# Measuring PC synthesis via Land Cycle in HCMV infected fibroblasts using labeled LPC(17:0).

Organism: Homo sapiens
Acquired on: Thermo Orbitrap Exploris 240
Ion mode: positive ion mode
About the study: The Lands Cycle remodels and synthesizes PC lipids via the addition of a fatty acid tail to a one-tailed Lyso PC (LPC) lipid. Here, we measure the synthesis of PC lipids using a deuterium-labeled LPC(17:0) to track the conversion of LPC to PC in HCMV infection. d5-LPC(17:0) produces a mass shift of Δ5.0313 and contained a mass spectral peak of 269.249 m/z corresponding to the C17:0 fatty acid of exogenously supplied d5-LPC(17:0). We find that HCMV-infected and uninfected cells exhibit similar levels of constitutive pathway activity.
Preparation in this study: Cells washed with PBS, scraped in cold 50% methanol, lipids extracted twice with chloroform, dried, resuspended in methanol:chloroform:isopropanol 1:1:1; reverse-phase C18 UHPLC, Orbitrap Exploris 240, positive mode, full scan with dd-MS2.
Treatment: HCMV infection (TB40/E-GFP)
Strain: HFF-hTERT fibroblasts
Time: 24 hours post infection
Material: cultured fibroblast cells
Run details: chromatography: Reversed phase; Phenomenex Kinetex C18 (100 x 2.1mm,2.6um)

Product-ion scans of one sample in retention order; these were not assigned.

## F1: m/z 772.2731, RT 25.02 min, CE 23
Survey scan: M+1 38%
Big peaks (> 25 %): 424.8243 / 337.3548 / 261.3018 / 255.0762 / 239.0952 / 202.0893 / 173.9135 / 111.0829

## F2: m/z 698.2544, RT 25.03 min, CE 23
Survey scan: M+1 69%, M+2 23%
Big peaks (> 25 %): 669.9744 / 440.7732 / 369.1226 / 334.8179

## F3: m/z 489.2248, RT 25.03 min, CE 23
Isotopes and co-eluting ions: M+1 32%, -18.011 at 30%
Big peaks (> 25 %): 489.2257
Mid-size peaks (5–25 %): 406.7998 / 400.9861 / 108.9883 / 108.0258 / 80.0270

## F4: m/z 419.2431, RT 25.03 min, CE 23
Big peaks (> 25 %): 254.9813 / 247.4586 / 233.8353 / 204.1392 / 128.4879 / 122.4578 / 115.4558 / 103.7230 / 96.6434 / 54.2446 / 54.1477 / 52.7162

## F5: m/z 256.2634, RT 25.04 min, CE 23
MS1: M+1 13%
Big peaks (> 25 %): 256.2634
Small peaks (≤ 5 %): 124.1071 / 112.1525 / 57.9582

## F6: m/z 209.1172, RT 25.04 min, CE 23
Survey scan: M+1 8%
Big peaks (> 25 %): 209.1172 / 135.0805

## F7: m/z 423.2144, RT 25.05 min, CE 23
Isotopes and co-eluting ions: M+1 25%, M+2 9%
Big peaks (> 25 %): 423.2141
Mid-size peaks (5–25 %): 404.4934 / 393.7114 / 189.1936 / 146.1689 / 98.8601

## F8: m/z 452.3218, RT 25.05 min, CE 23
Big peaks (> 25 %): 440.0161 / 390.0855 / 305.8499 / 234.0949 / 165.8520 / 123.0103 / 52.0574

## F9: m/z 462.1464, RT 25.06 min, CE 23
Big peaks (> 25 %): 449.4356 / 357.7442 / 343.0295 / 228.9698 / 203.9045 / 145.0031 / 79.0824

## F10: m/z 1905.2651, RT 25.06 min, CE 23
Big peaks (> 25 %): 1775.5354 / 1687.8036 / 1588.8184 / 1199.3175 / 1127.9348 / 1125.7057 / 948.4956 / 927.1988 / 880.0530 / 862.8052 / 661.6381 / 538.2314 / 289.6183 / 269.7486 / 228.9650 / 204.8213 / 202.0894 / 173.3776

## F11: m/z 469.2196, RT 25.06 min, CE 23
Big peaks (> 25 %): 469.2203 / 202.0896
Mid-size peaks (5–25 %): 274.0060 / 185.8009 / 114.9890 / 110.1102 / 61.9474 / 55.9699

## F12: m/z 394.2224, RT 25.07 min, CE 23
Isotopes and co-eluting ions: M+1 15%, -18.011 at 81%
Big peaks (> 25 %): 299.2963 / 228.9628 / 206.8485 / 118.9292 / 107.0523 / 88.9782 / 81.9116 / 67.0633 / 66.0369 / 62.9664

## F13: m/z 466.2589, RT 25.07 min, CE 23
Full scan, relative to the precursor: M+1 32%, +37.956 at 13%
Big peaks (> 25 %): 443.0048 / 387.3051 / 369.2791 / 294.9760 / 228.9699 / 132.1462 / 84.8962 / 60.9235

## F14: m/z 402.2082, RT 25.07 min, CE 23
Big peaks (> 25 %): 228.9717 / 228.9558
Mid-size peaks (5–25 %): 394.9650 / 212.9247 / 176.9805 / 50.9070

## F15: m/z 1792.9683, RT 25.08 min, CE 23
Big peaks (> 25 %): 1654.9026 / 858.0992 / 464.9447 / 364.1031 / 332.9164 / 329.0176 / 282.9794 / 203.7611 / 162.8859 / 159.9208

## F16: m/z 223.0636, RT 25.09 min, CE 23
Big peaks (> 25 %): 223.0637 / 202.0894
Mid-size peaks (5–25 %): 151.9367 / 104.0235 / 92.9716 / 84.0187 / 63.0793

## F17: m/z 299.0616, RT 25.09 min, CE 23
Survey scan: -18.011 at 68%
Big peaks (> 25 %): 299.0624 / 228.9674 / 225.1270 / 205.1928 / 202.0895 / 86.0088 / 79.8889

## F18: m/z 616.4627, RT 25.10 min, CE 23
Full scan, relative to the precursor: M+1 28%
Big peaks (> 25 %): 545.8318 / 545.7766 / 533.7184 / 461.8179 / 347.3961 / 332.9138 / 299.7982 / 228.9631 / 202.0894 / 197.9609 / 133.0859 / 131.0299

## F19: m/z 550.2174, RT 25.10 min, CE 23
Big peaks (> 25 %): 202.0777
Mid-size peaks (5–25 %): 431.4998 / 386.1901 / 360.9816

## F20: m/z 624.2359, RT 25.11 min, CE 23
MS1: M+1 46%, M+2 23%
Big peaks (> 25 %): 202.0777
Mid-size peaks (5–25 %): 581.8226 / 514.1501 / 436.8984 / 187.9492 / 107.1456 / 86.0854

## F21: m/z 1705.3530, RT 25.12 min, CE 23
Big peaks (> 25 %): 202.0778
Mid-size peaks (5–25 %): 1418.1704 / 1037.9603 / 666.5588 / 544.0994 / 251.0113 / 203.0831 / 201.9629 / 199.5254

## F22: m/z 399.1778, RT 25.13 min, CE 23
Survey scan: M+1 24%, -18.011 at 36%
Big peaks (> 25 %): 399.1777
Mid-size peaks (5–25 %): 202.0779
Small peaks (≤ 5 %): 353.0334 / 341.7699 / 232.7548 / 228.9665 / 158.9202 / 104.9209 / 83.9148 / 62.9064 / 54.0057

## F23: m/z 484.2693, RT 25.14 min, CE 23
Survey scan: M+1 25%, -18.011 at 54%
Big peaks (> 25 %): 484.2762 / 202.0776
Mid-size peaks (5–25 %): 228.9700 / 216.2661 / 77.0440 / 61.9860 / 60.0671 / 51.9753

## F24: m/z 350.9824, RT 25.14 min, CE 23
Big peaks (> 25 %): 228.9695 / 202.0776 / 90.9767
Mid-size peaks (5–25 %): 282.9373 / 207.9459 / 203.0835 / 102.9228 / 96.0571 / 95.8963 / 81.0243

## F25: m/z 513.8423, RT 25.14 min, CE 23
Big peaks (> 25 %): 202.0774
Mid-size peaks (5–25 %): 304.2629 / 151.0949 / 135.0491 / 108.0043

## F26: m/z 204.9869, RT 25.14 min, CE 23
Big peaks (> 25 %): 204.9872 / 202.0773
Mid-size peaks (5–25 %): 162.8941 / 149.1316 / 88.9784

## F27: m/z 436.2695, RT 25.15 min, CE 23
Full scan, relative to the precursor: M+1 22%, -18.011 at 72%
Big peaks (> 25 %): 429.6946 / 427.7047 / 404.8531 / 314.8455 / 219.2072 / 199.0988 / 187.8466 / 177.2080 / 169.1228 / 167.8876 / 160.0203 / 153.0368 / 141.1085 / 107.8984 / 88.9783 / 68.9870

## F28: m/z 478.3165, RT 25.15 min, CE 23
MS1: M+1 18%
Big peaks (> 25 %): 228.9657
Mid-size peaks (5–25 %): 399.7375 / 355.7962 / 344.9389 / 304.7029 / 229.2389 / 122.9668

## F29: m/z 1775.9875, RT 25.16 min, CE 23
Big peaks (> 25 %): 1039.7411 / 964.9995 / 475.5057 / 392.1624 / 202.0893 / 187.2405 / 184.5731 / 182.5154

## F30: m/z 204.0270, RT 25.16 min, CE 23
Big peaks (> 25 %): 204.0271
Mid-size peaks (5–25 %): 160.8955 / 107.1283 / 88.9199 / 69.0295
